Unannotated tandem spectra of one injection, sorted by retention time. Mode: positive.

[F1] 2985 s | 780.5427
183.9899 100
441.3948 20
442.3019 15
763.3081 4
736.5262 4
762.6445 4
367.3726 4
502.2214 3
724.5244 3
424.2732 3
597.6899 2

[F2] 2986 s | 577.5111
577.5106 100
95.0844 47
109.0998 32
135.1150 21
97.1000 21
121.0996 20
123.1152 16
265.2488 14
239.2336 10
149.1303 9
137.1306 9
111.1154 9
247.2385 7
237.2178 6
107.0841 5
151.1457 5
219.2075 4
93.0688 4
163.1457 4
139.1099 3
165.1616 3
125.0944 3
99.0790 2
125.1307 2
153.1255 2
221.2230 2
267.2648 2
111.0787 2

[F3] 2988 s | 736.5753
482.3586 100
483.3372 45
262.2449 11
184.0713 11
556.5500 9
211.0149 7
464.3463 5
574.6171 5
718.6799 5
481.3350 5
575.5192 4
186.0929 4
437.3300 3
674.6924 3
378.4597 3
693.5107 3
527.4684 3
600.6378 2
717.7858 2
613.5595 2
512.6005 2

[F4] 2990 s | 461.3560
289.2284 100
303.1570 89
141.1350 47
155.0988 46
321.2451 19
307.1736 17
149.0788 7
443.5041 6
301.6694 5
444.3617 4
454.0834 3
434.1674 2

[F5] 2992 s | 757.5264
184.0361 100
699.5422 87
339.3931 45
739.6942 30
700.3545 27
419.4284 12
281.0450 12
503.2254 8
255.2423 7
185.1025 7
740.5936 6
660.6986 6
257.3210 6
683.7417 6
700.9772 6
433.1294 4
749.7660 4
672.6864 4
186.0473 3
603.7572 3
671.4729 3
701.5901 3
412.2917 3
325.1880 3
349.2769 3
670.1799 3
429.1516 2
595.7351 2

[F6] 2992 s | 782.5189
184.0706 100
102.0537 18
185.0741 13
583.4995 9
509.4651 6
186.0749 4
219.1712 3
491.4537 3
124.9979 2

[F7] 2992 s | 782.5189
583.6795 100
184.0752 50
723.3691 41
764.6831 40
509.4722 38
700.3462 29
545.7911 18
599.5527 13
681.4006 11
260.0616 10
584.6907 9
695.5109 9
564.3348 8
750.3737 8
724.5389 8
601.7076 8
670.6143 7
185.0748 6
608.5838 5
503.5388 4
741.3394 4
240.0895 3
313.3019 3
738.5083 3
662.5669 3
454.3741 3
600.2222 3
739.5302 2

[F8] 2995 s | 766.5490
625.5248 100
184.0599 91
749.5521 59
748.5017 54
463.3540 36
636.5078 29
608.4991 19
707.7163 17
708.6362 13
630.4532 13
564.6461 13
624.5708 13
577.4489 13
652.5803 12
403.3443 10
238.0090 9
526.3222 9
592.5016 9
606.4027 8
635.6782 8
607.5736 8
310.1447 7
730.5605 7
706.5813 7
720.7035 7
579.5920 7
482.4428 6
731.6453 6

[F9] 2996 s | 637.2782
581.2125 100
449.1735 75
450.1224 26
525.2404 16
369.2151 12
582.2240 6
526.2896 6
223.1996 4
295.2118 4
313.3068 4
314.1148 3
619.5029 3
257.1047 3
255.0173 3
243.2202 3
335.1749 3
279.1387 3
329.0266 3
161.1570 3
393.1126 3

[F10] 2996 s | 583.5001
279.2642 100
583.4980 51
95.0843 40
121.0994 33
109.0996 25
135.1147 24
93.0686 24
107.0841 22
97.0635 21
119.0839 18
97.0998 16
91.0530 16
105.0683 14
133.0991 14
285.2172 14
219.1704 10
131.0834 10
123.1152 10
565.4894 10
149.1301 9
145.0990 8
203.1754 8
117.0681 8
491.4553 7
111.1153 6
147.1141 6
509.4633 5
267.2053 5

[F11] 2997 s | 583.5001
279.2636 100
565.4286 62
491.4623 28
509.5263 21
269.2388 21
285.1527 13
277.2221 11
287.2134 10
203.0909 10
547.5035 8
219.2010 7
481.5105 7
523.2704 7
423.4991 7
267.2142 7
261.3010 6
171.1327 6
493.5451 6
527.4283 6
259.3035 5
271.3069 5
303.2037 5
359.3016 5
373.3649 5
541.4685 5
313.3499 5
187.1350 5
510.6133 5

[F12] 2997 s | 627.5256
627.5248 100
95.0843 85
339.2840 74
341.3001 64
121.0994 59
109.0997 49
135.1149 46
107.0841 39
93.0686 36
97.0999 27
119.0838 26
91.0530 25
123.1152 24
149.1301 20
105.0684 20
133.0992 18
131.0835 17
147.1145 15
265.2478 15
203.1767 14
163.1455 13
111.1152 13
247.2387 12
205.1925 12
159.1147 12
137.1307 11
145.0994 11
271.2384 10

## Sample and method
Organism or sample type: Homo sapiens
Instrument: LTQ Orbitrap Velos
Method: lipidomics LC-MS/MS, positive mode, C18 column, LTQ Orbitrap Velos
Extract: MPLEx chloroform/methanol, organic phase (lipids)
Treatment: mock infection
Strain: Calu-3
Material: cultured lung cells, lipid extract
Time: 0 h
Data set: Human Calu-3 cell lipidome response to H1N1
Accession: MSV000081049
